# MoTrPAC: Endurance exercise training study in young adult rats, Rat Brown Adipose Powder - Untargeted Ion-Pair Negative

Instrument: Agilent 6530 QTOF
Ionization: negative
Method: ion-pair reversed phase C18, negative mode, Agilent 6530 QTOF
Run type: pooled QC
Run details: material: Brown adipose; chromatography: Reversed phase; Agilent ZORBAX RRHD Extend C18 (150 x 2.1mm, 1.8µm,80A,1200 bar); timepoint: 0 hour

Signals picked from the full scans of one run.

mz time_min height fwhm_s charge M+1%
391.104 1.28 2.5e3 5 - -
786.119 1.29 8.0e3 4 - -
793.188 1.29 6.2e3 4 - -
720.162 1.29 5.5e3 4 - -
595.149 1.29 4.9e3 3 - -
376.103 1.29 3.3e3 9 - -
666.214 1.29 2.6e3 5 - -
536.090 1.31 7.4e3 5 - -
798.227 1.31 6.4e3 3 - -
292.080 1.31 5.1e3 5 - -
799.242 1.31 4.6e3 4 - -
174.089 1.31 4.4e3 5 - -
543.163 1.31 4.3e3 5 - -
466.125 1.31 4.3e3 8 1 22
437.146 1.31 4.0e3 4 - -
111.948 1.31 2.6e3 6 - -
438.146 1.31 2.6e3 5 - -
929.299 1.31 2.4e3 4 - -
649.297 1.33 8.6e3 4 - -
255.077 1.33 8.4e3 4 - -
904.368 1.33 8.1e3 4 - -
118.052 1.33 6.6e3 7 - -
310.126 1.33 6.2e3 5 - -
307.115 1.33 5.8e3 7 - -
573.128 1.33 5.3e3 5 - -
164.040 1.33 3.8e3 4 - -
131.082 1.33 3.6e3 6 - -
708.224 1.33 3.5e3 4 - -
405.119 1.33 3.0e3 6 - -
334.082 1.33 2.5e3 4 - -
298.115 1.33 2.3e3 6 - -
461.157 1.33 2.0e3 5 - -
367.106 1.34 8.4e3 4 - -
427.129 1.34 7.8e3 4 - -
166.030 1.34 6.0e3 4 - -
1045.010 1.34 5.7e3 5 - -
614.191 1.34 5.2e3 4 - -
277.060 1.34 5.1e3 5 - -
458.192 1.34 5.1e3 4 - -
157.038 1.34 4.6e3 4 - -
457.137 1.34 3.9e3 4 - -
396.121 1.34 3.4e3 4 - -
430.151 1.34 2.9e3 5 - -
426.133 1.34 2.6e3 4 - -
518.157 1.34 2.6e3 8 - -
448.118 1.34 2.2e3 5 - -
628.177 1.34 2.1e3 7 - -
283.114 1.36 6.6e3 4 - -
472.179 1.36 2.8e3 4 - -
189.089 1.36 2.2e3 4 - -
480.178 1.36 2.0e3 4 - -
139.986 1.38 8.5e3 5 - -
271.106 1.38 3.3e3 7 - -
59.015 1.39 8.2e3 18 - -
313.129 1.39 7.8e3 4 - -
173.095 1.39 6.9e3 5 - -
307.074 1.39 4.3e3 14 - -
280.104 1.39 3.0e3 6 - -
274.104 1.39 2.1e3 4 - -
212.065 1.39 2.1e3 5 - -
469.129 1.39 2.1e3 6 - -
168.044 1.41 7.7e3 15 - -
103.042 1.41 5.4e3 4 - -
346.082 1.41 5.0e3 8 - -
343.126 1.41 3.9e3 7 - -
214.183 1.41 3.6e3 7 - -
269.124 1.41 3.3e3 5 - -
333.122 1.41 2.6e3 7 - -
166.019 1.41 2.2e3 11 - -
506.145 1.41 2.2e3 13 - -
281.128 1.43 7.6e3 6 - -
299.139 1.43 7.2e3 7 - -
255.110 1.43 7.1e3 6 - -
464.098 1.43 5.5e3 6 - -
354.110 1.43 4.1e3 8 - -
411.167 1.43 4.1e3 5 - -
605.116 1.43 3.8e3 16 - -
359.157 1.43 3.6e3 4 - -
417.136 1.43 3.5e3 7 - -
448.096 1.43 2.9e3 10 - -
299.055 1.43 2.7e3 6 - -
120.086 1.43 2.3e3 6 - -
647.163 1.43 2.3e3 13 - -
239.940 1.43 2.2e3 5 - -
388.176 1.43 2.2e3 8 - -
260.151 1.44 6.5e3 6 - -
284.091 1.44 5.1e3 11 - -
418.139 1.44 4.9e3 9 - -
304.156 1.44 4.8e3 7 - -
336.137 1.44 4.5e3 8 1 34
393.195 1.44 3.3e3 6 - -
398.209 1.44 2.9e3 5 - -
611.144 1.44 2.9e3 8 - -
355.061 1.44 2.8e3 12 - -
265.167 1.44 2.7e3 8 - -
493.170 1.44 2.4e3 9 - -
341.152 1.44 2.2e3 8 - -
356.105 1.44 2.2e3 8 - -
982.993 1.44 2.1e3 20 - -
296.136 1.46 8.6e3 9 1 20
198.075 1.46 6.5e3 10 - -
301.153 1.46 5.8e3 9 - -
331.120 1.46 3.4e3 6 - -
423.154 1.46 3.2e3 10 - -
442.076 1.46 2.6e3 14 - -
412.117 1.46 2.6e3 8 - -
438.068 1.46 2.5e3 8 - -
304.072 1.46 2.3e3 8 - -
431.094 1.46 2.1e3 11 - -
366.094 1.46 2.1e3 5 - -
203.093 1.48 5.1e3 8 - -
436.111 1.48 3.4e3 8 - -
297.051 1.48 2.7e3 10 - -
89.026 1.48 2.5e3 15 - -
263.070 1.48 2.2e3 8 - -
499.137 1.48 2.1e3 11 - -
274.061 1.49 5.8e3 10 - -
361.080 1.49 4.2e3 11 - -
356.064 1.49 3.4e3 9 - -
232.013 1.49 2.3e3 12 - -
362.080 1.51 2.1e3 10 - -
456.038 1.51 2.1e3 11 - -
461.057 1.51 2.0e3 10 - -
278.983 1.51 2.0e3 13 - -
304.154 1.53 2.7e3 5 - -
377.041 1.53 2.6e3 8 - -
360.075 1.53 2.2e3 6 - -
299.052 1.54 2.1e3 5 - -
486.079 1.56 2.9e3 15 - -
459.047 1.56 2.1e3 16 - -
627.097 1.58 3.4e3 8 - -
318.985 1.58 2.4e3 20 - -
320.075 1.59 4.9e3 18 - -
222.015 1.59 4.7e3 17 - -
287.009 1.59 3.8e3 18 - -
253.094 1.59 2.3e3 4 - -
422.967 1.59 2.2e3 9 - -
281.032 1.61 6.1e3 9 - -
239.938 1.61 3.0e3 10 - -
385.015 1.61 2.7e3 8 - -
460.000 1.61 2.5e3 12 - -
768.113 1.61 2.4e3 9 - -
585.050 1.61 2.1e3 7 - -
444.032 1.63 5.7e3 9 - -
466.013 1.63 3.5e3 10 1 34
379.000 1.63 3.0e3 11 - -
607.031 1.63 2.3e3 8 - -
298.001 1.64 4.2e3 10 - -
419.959 1.64 2.8e3 13 - -
255.953 1.64 2.8e3 10 - -
326.002 1.64 2.7e3 20 - -
333.120 1.64 2.2e3 7 - -
477.972 1.64 2.2e3 36 - -
461.002 1.64 2.1e3 11 - -
601.021 1.64 2.0e3 9 - -
267.110 1.66 6.1e3 9 - -
400.980 1.66 4.0e3 35 - -
302.065 1.66 3.6e3 12 - -
337.956 1.66 3.1e3 14 - -
495.945 1.66 2.4e3 12 - -
501.962 1.66 2.2e3 18 - -
383.097 1.66 2.1e3 12 - -
319.984 1.68 6.6e3 14 - -
395.971 1.68 2.2e3 15 - -
367.036 1.68 2.2e3 7 - -
401.986 1.69 4.7e3 23 - -
61.989 1.73 2.5e3 22 - -
483.986 1.78 2.8e3 26 - -
496.956 1.78 2.3e3 12 - -
236.972 1.79 7.1e3 35 - -
148.044 1.79 3.9e3 9 - -
505.001 1.79 2.1e3 24 - -
306.033 1.81 4.6e3 9 - -
388.036 1.81 4.4e3 9 - -
281.126 1.81 4.1e3 22 - -
230.046 1.81 2.8e3 9 - -
464.019 1.81 2.7e3 7 - -
488.009 1.81 2.6e3 9 - -
470.038 1.81 2.5e3 9 - -
422.996 1.81 2.4e3 24 - -
406.009 1.81 2.1e3 6 - -
396.980 1.81 2.0e3 9 - -
387.027 1.83 3.3e3 24 - -
328.106 1.83 3.0e3 8 - -
286.104 1.83 2.5e3 11 - -
318.976 1.84 3.0e3 24 - -
580.980 1.84 2.4e3 24 - -
93.047 1.84 2.3e3 7 - -
578.949 1.84 2.1e3 14 - -
638.975 1.86 5.1e3 23 - -
223.020 1.86 3.3e3 24 - -
271.004 1.86 3.1e3 22 - -
464.014 1.86 3.0e3 19 - -
481.985 1.86 2.4e3 32 - -
494.940 1.86 2.3e3 17 - -
474.969 1.88 8.5e3 25 - -
316.979 1.88 6.9e3 30 - -
206.011 1.88 6.7e3 19 - -
208.985 1.88 3.3e3 21 - -
532.924 1.88 2.6e3 24 - -
378.905 1.88 2.4e3 8 - -
644.987 1.88 2.4e3 23 - -
446.004 1.89 3.4e3 20 - -
364.001 1.89 3.4e3 21 - -
381.973 1.89 2.6e3 20 - -
656.948 1.89 2.6e3 12 - -
627.017 1.89 2.5e3 20 - -
368.922 1.89 2.2e3 27 - -
662.982 1.89 2.1e3 22 - -
614.922 1.89 2.1e3 14 - -
398.982 1.91 8.6e3 27 - -
556.972 1.91 8.1e3 24 1 29
539.000 1.91 7.6e3 19 1 27
456.997 1.91 7.4e3 22 - -
392.966 1.91 6.9e3 28 1 19
621.001 1.91 5.0e3 16 - -
574.950 1.91 4.1e3 18 - -
562.987 1.91 3.9e3 21 - -
143.991 1.91 3.7e3 17 - -
720.976 1.91 3.4e3 20 - -
640.970 1.91 3.3e3 24 1 58
576.942 1.91 3.2e3 27 - -
305.023 1.91 3.2e3 26 - -
714.958 1.91 2.8e3 22 - -
658.943 1.91 2.7e3 21 1 60
217.854 1.91 2.6e3 20 - -
616.927 1.91 2.5e3 22 - -
528.006 1.91 2.4e3 21 - -
703.004 1.91 2.3e3 21 - -
639.971 1.91 2.3e3 9 - -
463.974 1.91 2.0e3 21 - -
216.854 1.93 9.5e3 102 - -
480.985 1.93 8.4e3 26 - -
545.015 1.93 4.4e3 21 - -
476.966 1.93 3.3e3 30 - -
281.996 1.93 3.0e3 23 - -
516.953 1.93 3.0e3 23 - -
598.957 1.93 2.3e3 25 - -
732.927 1.93 2.3e3 9 - -
534.922 1.93 2.2e3 23 - -
410.944 1.93 2.1e3 6 - -
564.981 1.93 2.0e3 13 - -
482.983 1.94 4.0e3 27 - -
656.955 1.94 3.5e3 24 - -
632.957 1.94 2.8e3 15 - -
558.969 1.96 4.5e3 22 - -
492.954 1.96 3.4e3 12 - -
560.988 1.96 2.5e3 13 - -
232.870 1.96 2.4e3 22 - -
334.975 1.96 2.3e3 7 - -
450.917 1.96 2.2e3 10 - -
590.935 1.98 2.8e3 10 - -
550.891 1.98 2.5e3 21 - -
511.946 1.98 2.2e3 14 - -
498.982 1.99 3.9e3 22 - -
510.935 1.99 3.3e3 21 - -
674.938 1.99 2.6e3 15 - -
490.963 2.01 3.6e3 9 - -
451.008 2.01 2.3e3 9 - -
408.961 2.01 2.2e3 11 - -
332.976 2.03 5.0e3 12 - -
490.970 2.03 3.7e3 8 - -
572.966 2.03 3.7e3 11 - -
479.000 2.03 3.4e3 9 - -
410.948 2.03 2.6e3 9 - -
296.900 2.03 2.6e3 24 - -
220.009 2.03 2.5e3 10 - -
375.022 2.04 6.9e3 10 - -
250.973 2.04 6.2e3 10 - -
282.027 2.04 4.9e3 11 1 22
315.002 2.04 4.5e3 11 - -
293.021 2.04 4.4e3 11 - -
293.051 2.04 3.6e3 7 - -
496.972 2.04 3.3e3 12 - -
334.972 2.04 3.0e3 10 - -
252.969 2.04 2.7e3 10 - -
554.979 2.04 2.5e3 8 - -
146.966 2.04 2.3e3 28 - -
450.922 2.04 2.1e3 21 - -
397.005 2.06 8.5e3 11 1 20
414.977 2.06 5.1e3 11 - -
416.975 2.06 4.2e3 22 - -
321.020 2.06 4.1e3 9 - -
592.937 2.06 3.0e3 16 - -
590.941 2.06 2.8e3 7 - -
232.999 2.06 2.6e3 13 - -
423.001 2.06 2.3e3 17 - -
574.960 2.08 3.0e3 4 - -
434.951 2.08 2.6e3 26 - -
481.989 2.08 2.3e3 7 - -
511.952 2.08 2.0e3 5 - -
420.058 2.11 2.8e3 11 - -
338.056 2.13 4.2e3 11 - -
347.086 2.14 2.0e3 10 - -
262.070 2.16 3.0e3 12 - -
497.152 2.16 2.5e3 10 - -
457.181 2.18 2.7e3 11 - -
424.177 2.18 2.6e3 10 - -
356.029 2.18 2.5e3 10 - -
473.066 2.18 2.3e3 13 - -
535.199 2.18 2.1e3 4 - -
436.243 2.19 5.5e3 8 - -
360.131 2.19 4.6e3 10 1 39
415.148 2.19 4.1e3 9 - -
348.194 2.19 3.8e3 7 - -
342.173 2.19 3.8e3 7 - -
250.951 2.19 3.6e3 10 - -
495.253 2.19 2.8e3 6 - -
369.160 2.19 2.8e3 10 - -
409.130 2.19 2.7e3 10 - -
480.202 2.19 2.6e3 8 - -
645.318 2.19 2.5e3 5 - -
463.201 2.19 2.3e3 11 - -
574.243 2.19 2.1e3 8 - -
501.272 2.19 2.1e3 6 - -
601.359 2.19 2.1e3 5 - -
442.153 2.19 2.1e3 20 - -
459.118 2.19 2.0e3 8 - -
333.143 2.21 8.6e3 7 - -
339.163 2.21 7.6e3 8 1 14
442.263 2.21 7.6e3 7 - -
283.164 2.21 6.9e3 6 - -
486.222 2.21 5.9e3 7 - -
295.204 2.21 5.3e3 7 - -
492.242 2.21 5.1e3 6 - -
392.152 2.21 4.5e3 8 - -
448.282 2.21 4.0e3 6 - -
354.083 2.21 3.5e3 9 - -
504.196 2.21 3.2e3 6 - -
568.224 2.21 3.1e3 8 - -
460.236 2.21 3.0e3 6 - -
454.215 2.21 2.7e3 6 - -
427.101 2.21 2.6e3 8 - -
298.023 2.21 2.3e3 10 - -
327.063 2.21 2.3e3 10 - -
377.123 2.21 2.3e3 6 - -
545.231 2.21 2.0e3 6 - -
304.103 2.23 4.6e3 8 - -
530.185 2.23 2.7e3 6 - -
475.156 2.23 2.6e3 8 - -
433.123 2.23 2.4e3 7 - -
467.048 2.23 2.3e3 22 - -
589.317 2.23 2.1e3 4 - -
671.324 2.23 2.0e3 6 - -
310.122 2.24 3.8e3 9 - -
236.004 2.24 3.0e3 9 - -
476.075 2.24 3.0e3 24 - -
325.042 2.26 5.4e3 12 1 20
481.134 2.26 2.8e3 6 - -
386.108 2.26 2.1e3 11 - -
456.998 2.28 2.7e3 4 - -
424.139 2.28 2.3e3 11 - -
552.060 2.29 3.6e3 11 - -
534.087 2.29 3.4e3 9 - -
395.094 2.29 2.7e3 4 - -
446.068 2.29 2.6e3 25 - -
634.066 2.29 2.2e3 13 - -
463.013 2.29 2.2e3 6 - -
441.007 2.29 2.0e3 5 - -
452.084 2.31 4.7e3 27 1 25
470.057 2.31 4.5e3 26 - -
540.105 2.31 2.1e3 6 - -
288.077 2.33 9.8e3 23 - -
394.072 2.33 4.2e3 23 - -
611.178 2.33 2.7e3 22 - -
549.148 2.33 2.6e3 21 - -
628.042 2.33 2.0e3 5 - -
529.176 2.34 5.2e3 13 - -
547.150 2.34 4.3e3 11 - -
459.125 2.34 3.2e3 19 - -
682.254 2.34 2.5e3 11 - -
461.123 2.34 2.5e3 9 - -
252.048 2.34 2.3e3 25 - -
131.916 2.34 2.1e3 21 - -
465.145 2.36 5.9e3 11 1 29
283.104 2.36 5.2e3 9 - -
110.025 2.36 3.8e3 12 - -
523.060 2.36 2.9e3 13 - -
438.052 2.36 2.9e3 7 - -
848.392 2.36 2.9e3 7 - -
830.421 2.36 2.8e3 7 - -
436.182 2.36 2.4e3 11 - -
215.065 2.36 2.4e3 12 - -
366.172 2.36 2.3e3 16 - -
246.029 2.36 2.3e3 21 - -
694.206 2.36 2.2e3 12 - -
620.220 2.36 2.1e3 13 - -
533.213 2.36 2.1e3 6 - -
688.278 2.36 2.0e3 8 - -
386.155 2.36 2.0e3 7 - -
454.216 2.38 9.9e3 7 1 25
589.320 2.38 9.7e3 7 1 25
368.077 2.38 9.7e3 12 1 25
212.091 2.38 8.2e3 20 - -
132.924 2.38 7.7e3 16 - -
310.151 2.38 7.6e3 9 - -
218.111 2.38 7.6e3 22 - -
115.921 2.38 6.4e3 11 - -
423.084 2.38 6.2e3 10 1 31
607.291 2.38 6.0e3 7 1 35
